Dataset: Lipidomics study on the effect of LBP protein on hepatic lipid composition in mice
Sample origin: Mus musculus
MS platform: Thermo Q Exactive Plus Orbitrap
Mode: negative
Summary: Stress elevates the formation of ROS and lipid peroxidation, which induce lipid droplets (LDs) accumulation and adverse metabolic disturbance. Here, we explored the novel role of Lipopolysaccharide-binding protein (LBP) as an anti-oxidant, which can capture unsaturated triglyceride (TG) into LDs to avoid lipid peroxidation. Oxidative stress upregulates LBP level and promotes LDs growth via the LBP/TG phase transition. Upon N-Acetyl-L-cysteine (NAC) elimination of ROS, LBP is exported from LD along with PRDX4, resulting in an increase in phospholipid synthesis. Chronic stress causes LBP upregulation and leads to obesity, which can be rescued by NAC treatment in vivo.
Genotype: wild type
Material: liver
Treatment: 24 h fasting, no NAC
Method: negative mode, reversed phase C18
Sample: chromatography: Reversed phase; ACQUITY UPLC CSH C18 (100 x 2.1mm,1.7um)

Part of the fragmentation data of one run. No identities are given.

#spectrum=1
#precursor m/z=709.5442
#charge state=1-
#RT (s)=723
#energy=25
peak 117.0352 36
peak 125.1145 30
peak 144.9101 27
peak 281.2485 1000
peak 282.2503 48
peak 301.2116 42
peak 301.2440 32
peak 399.2920 42
peak 428.4153 28
peak 437.7769 29
peak 663.6112 51

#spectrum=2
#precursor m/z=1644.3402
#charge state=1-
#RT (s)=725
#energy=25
peak 78.9578 78
peak 85.7372 38
peak 88.8927 37
peak 102.3646 39
peak 103.1898 40
peak 131.6688 35
peak 168.0422 122
peak 200.1326 35
peak 301.2167 135
peak 771.6395 958
peak 772.6403 861
peak 797.6552 1000
peak 798.6560 860
peak 944.3157 44
peak 1251.3292 48
peak 1499.2246 45

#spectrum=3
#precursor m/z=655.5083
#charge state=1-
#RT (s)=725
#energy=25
peak 143.9322 529
peak 168.0483 481
peak 238.7936 468
peak 301.2019 888
peak 301.2391 1000
peak 369.7784 563
peak 398.4087 584
peak 408.7845 595
peak 481.4119 543

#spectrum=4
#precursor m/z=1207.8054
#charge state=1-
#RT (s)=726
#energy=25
peak 101.0227 76
peak 110.9441 102
peak 141.8658 73
peak 152.9952 365
peak 273.8234 82
peak 279.2325 368
peak 301.2328 318
peak 352.0227 76
peak 456.7577 91
peak 591.2088 177
peak 713.7368 88
peak 853.4447 211
peak 948.8899 87
peak 958.7275 195
peak 1161.8030 1000

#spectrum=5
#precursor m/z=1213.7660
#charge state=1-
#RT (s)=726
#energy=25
peak 78.9580 204
peak 152.9949 1000
peak 166.8080 56
peak 171.0051 44
peak 219.2584 46
peak 279.2340 420
peak 307.2641 123
peak 388.3128 50
peak 415.2257 208
peak 433.2376 284
peak 459.2497 46
peak 461.2624 70
peak 695.4647 84
peak 723.4971 158
peak 770.5661 56
peak 802.9149 48
peak 805.8679 55
peak 1103.9077 48
peak 1213.7690 566

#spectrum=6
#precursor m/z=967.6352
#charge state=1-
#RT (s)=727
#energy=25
peak 112.9846 1000
peak 180.9724 121
peak 301.2248 68
peak 771.6370 246

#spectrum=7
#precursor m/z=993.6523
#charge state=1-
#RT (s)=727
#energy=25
peak 112.9846 1000
peak 180.9724 99
peak 499.3368 21
peak 610.0868 21
peak 797.6554 213

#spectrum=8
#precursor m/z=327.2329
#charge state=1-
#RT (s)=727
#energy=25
peak 75.0074 279
peak 127.0215 108
peak 146.9375 152
peak 212.8644 117
peak 230.7789 129
peak 283.2432 652
peak 309.2063 150
peak 327.2294 1000

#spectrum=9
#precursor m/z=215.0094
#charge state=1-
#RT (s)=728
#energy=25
peak 214.9599 6
peak 215.0093 1000
peak 215.0480 7
peak 215.0575 7
peak 215.1280 10

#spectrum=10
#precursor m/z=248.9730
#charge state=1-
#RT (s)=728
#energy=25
peak 112.9846 50
peak 154.9728 6
peak 248.9729 1000

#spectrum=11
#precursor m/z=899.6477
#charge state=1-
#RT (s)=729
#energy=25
peak 112.9846 1000
peak 771.6390 198

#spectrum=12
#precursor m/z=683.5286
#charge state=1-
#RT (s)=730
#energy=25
peak 106.0538 480
peak 106.0619 442
peak 246.2522 493
peak 255.2322 765
peak 281.2474 917
peak 301.2016 554
peak 301.2360 1000
peak 505.3246 723
peak 637.5964 534

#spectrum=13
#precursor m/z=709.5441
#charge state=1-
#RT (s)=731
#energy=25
peak 89.0233 358
peak 100.0140 99
peak 192.8934 96
peak 261.1138 84
peak 270.0059 89
peak 279.2333 661
peak 281.2476 751
peak 283.2643 573
peak 301.2106 292
peak 663.6079 1000

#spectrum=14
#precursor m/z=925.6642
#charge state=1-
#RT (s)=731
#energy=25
peak 112.9846 1000
peak 301.2087 25
peak 301.2445 20
peak 797.6541 231

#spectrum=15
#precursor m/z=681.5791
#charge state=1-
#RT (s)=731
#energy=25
peak 188.9400 107
peak 281.7499 95
peak 301.2174 299
peak 681.5858 1000

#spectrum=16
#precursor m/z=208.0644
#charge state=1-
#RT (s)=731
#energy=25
peak 79.9564 11
peak 163.9865 5
peak 164.1070 7
peak 168.0515 8
peak 208.0643 1000

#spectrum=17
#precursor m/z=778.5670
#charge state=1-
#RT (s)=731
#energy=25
peak 100.9324 82
peak 112.9844 70
peak 115.9197 1000
peak 158.8918 45
peak 158.9746 900
peak 159.8935 172
peak 255.2324 323
peak 301.2383 49
peak 303.2325 329
peak 331.2643 109
peak 492.3453 37
peak 661.0501 28
peak 707.2260 31
peak 718.5411 168
peak 778.5763 183

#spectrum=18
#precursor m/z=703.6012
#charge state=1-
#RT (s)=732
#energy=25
peak 78.9847 78
peak 84.0079 1000
peak 110.9396 104
peak 301.2006 138
peak 301.2375 158
peak 618.5850 429

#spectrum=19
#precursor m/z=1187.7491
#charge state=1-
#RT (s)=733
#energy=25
peak 78.9578 235
peak 96.9683 27
peak 152.9949 1000
peak 171.0059 36
peak 279.2327 483
peak 280.2361 58
peak 281.2473 177
peak 301.2159 53
peak 415.2257 221
peak 416.2268 34
peak 417.2376 39
peak 433.2361 362
peak 434.2402 59
peak 435.2487 102
peak 489.2598 23
peak 569.2277 32
peak 695.4724 84
peak 697.4814 181
peak 833.4744 29
peak 1187.7482 660

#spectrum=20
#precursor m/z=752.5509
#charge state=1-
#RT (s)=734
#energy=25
peak 99.9245 34
peak 100.9327 65
peak 115.9197 1000
peak 116.9273 24
peak 158.9747 756
peak 303.2313 22

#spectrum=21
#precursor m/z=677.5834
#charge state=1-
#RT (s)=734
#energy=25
peak 78.9821 37
peak 82.9531 35
peak 83.0241 88
peak 84.0079 1000
peak 110.9535 53
peak 226.8951 106
peak 250.1990 47
peak 278.8216 35
peak 292.0314 35
peak 301.2307 85
peak 336.3277 88
peak 592.5677 362

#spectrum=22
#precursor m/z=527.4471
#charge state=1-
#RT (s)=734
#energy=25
peak 131.8581 10
peak 131.8703 6
peak 301.2151 8
peak 527.4470 1000

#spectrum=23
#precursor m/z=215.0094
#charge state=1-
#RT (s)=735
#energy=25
peak 215.0092 1000
peak 215.0588 8
peak 215.1276 11

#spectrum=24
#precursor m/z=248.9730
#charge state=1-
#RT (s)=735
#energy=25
peak 112.9844 61
peak 248.9727 1000

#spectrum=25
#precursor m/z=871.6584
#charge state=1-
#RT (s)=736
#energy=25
peak 78.9580 32
peak 112.9847 72
peak 168.0421 63
peak 183.9160 21
peak 199.2430 26
peak 229.8007 22
peak 325.3881 20
peak 497.7653 24
peak 652.7365 21
peak 701.7904 22
peak 811.6692 1000

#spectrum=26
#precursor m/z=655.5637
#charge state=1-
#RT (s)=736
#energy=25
peak 147.8914 371
peak 168.0499 509
peak 301.2145 1000
peak 395.9651 436

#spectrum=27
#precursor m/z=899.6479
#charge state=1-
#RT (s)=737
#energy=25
peak 80.8766 26
peak 89.0233 85
peak 112.9846 1000
peak 136.0638 25
peak 141.1130 23
peak 216.9177 29
peak 301.2009 39
peak 301.2391 45
peak 771.6407 189
peak 818.4351 35

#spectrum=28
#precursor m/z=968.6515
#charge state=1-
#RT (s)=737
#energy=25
peak 99.9243 37
peak 100.9325 71
peak 112.9847 183
peak 115.9196 1000
peak 158.9747 763
peak 301.2064 33
peak 632.9747 21
peak 655.0337 23
peak 755.1218 28
peak 772.6374 30

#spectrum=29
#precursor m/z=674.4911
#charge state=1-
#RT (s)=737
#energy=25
peak 78.9177 68
peak 80.9157 1000
peak 118.0259 45
peak 273.0135 47

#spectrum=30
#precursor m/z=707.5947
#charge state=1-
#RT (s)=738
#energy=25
peak 112.9846 1000
peak 113.9881 61
peak 301.2240 65

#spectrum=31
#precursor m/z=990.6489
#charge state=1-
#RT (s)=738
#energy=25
peak 110.9423 28
peak 112.9846 1000
peak 130.9193 23
peak 174.9557 42
peak 180.9722 105
peak 252.2153 27
peak 301.2300 83
peak 916.6701 24
peak 940.9669 27

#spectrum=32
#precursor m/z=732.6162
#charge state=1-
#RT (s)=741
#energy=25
peak 85.0033 28
peak 87.0077 1000
peak 110.9385 27
peak 112.9846 736
peak 139.0067 31
peak 181.8012 31
peak 192.1981 28
peak 204.0551 31
peak 225.7953 29
peak 229.1694 28
peak 267.8681 37
peak 283.6884 30
peak 499.0630 32

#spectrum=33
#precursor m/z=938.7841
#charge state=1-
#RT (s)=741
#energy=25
peak 94.0303 45
peak 221.1544 634
peak 221.1776 74
peak 236.0804 84
peak 236.1050 1000
peak 293.1764 851
peak 301.2355 147
peak 540.6013 49
peak 615.3577 62

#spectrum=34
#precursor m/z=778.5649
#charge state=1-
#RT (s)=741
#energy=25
peak 100.9327 98
peak 115.9197 1000
peak 151.1099 57
peak 158.9748 840
peak 159.0890 58
peak 237.1259 55
peak 255.2328 508
peak 301.2331 164
peak 303.2332 205
peak 331.2634 91
peak 718.5354 244
peak 778.5756 155

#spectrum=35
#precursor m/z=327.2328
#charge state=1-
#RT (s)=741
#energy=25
peak 75.0076 262
peak 283.2430 708
peak 301.2325 267
peak 327.2295 1000

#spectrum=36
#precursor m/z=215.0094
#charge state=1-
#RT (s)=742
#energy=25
peak 214.9608 8
peak 215.0094 1000
peak 215.0479 6
peak 215.0589 7
peak 215.1282 11

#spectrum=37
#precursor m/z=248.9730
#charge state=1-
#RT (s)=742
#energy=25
peak 112.9846 38
peak 248.9730 1000

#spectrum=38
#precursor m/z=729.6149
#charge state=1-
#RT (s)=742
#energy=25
peak 82.9533 48
peak 83.0240 153
peak 84.0080 1000
peak 279.2325 36
peak 301.2137 155
peak 388.3553 94
peak 420.1768 38
peak 644.6015 467

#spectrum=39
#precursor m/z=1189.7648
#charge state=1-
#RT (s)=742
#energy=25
peak 78.9579 202
peak 152.9950 1000
peak 171.0055 48
peak 279.2332 291
peak 280.2364 25
peak 281.2486 215
peak 283.2646 64
peak 301.2037 39
peak 415.2249 144
peak 417.2397 49
peak 419.2564 26
peak 433.2343 153
peak 434.2429 27
peak 435.2507 242
peak 491.2803 23
peak 571.2498 29
peak 697.4818 175
peak 698.4801 25
peak 699.4946 93
peak 1189.7648 630

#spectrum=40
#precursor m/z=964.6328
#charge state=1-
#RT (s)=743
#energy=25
peak 112.9846 1000
peak 174.9560 25
peak 180.9722 109
peak 187.1385 21
peak 301.2275 67
peak 600.6714 25
peak 657.2897 22
peak 804.6205 36
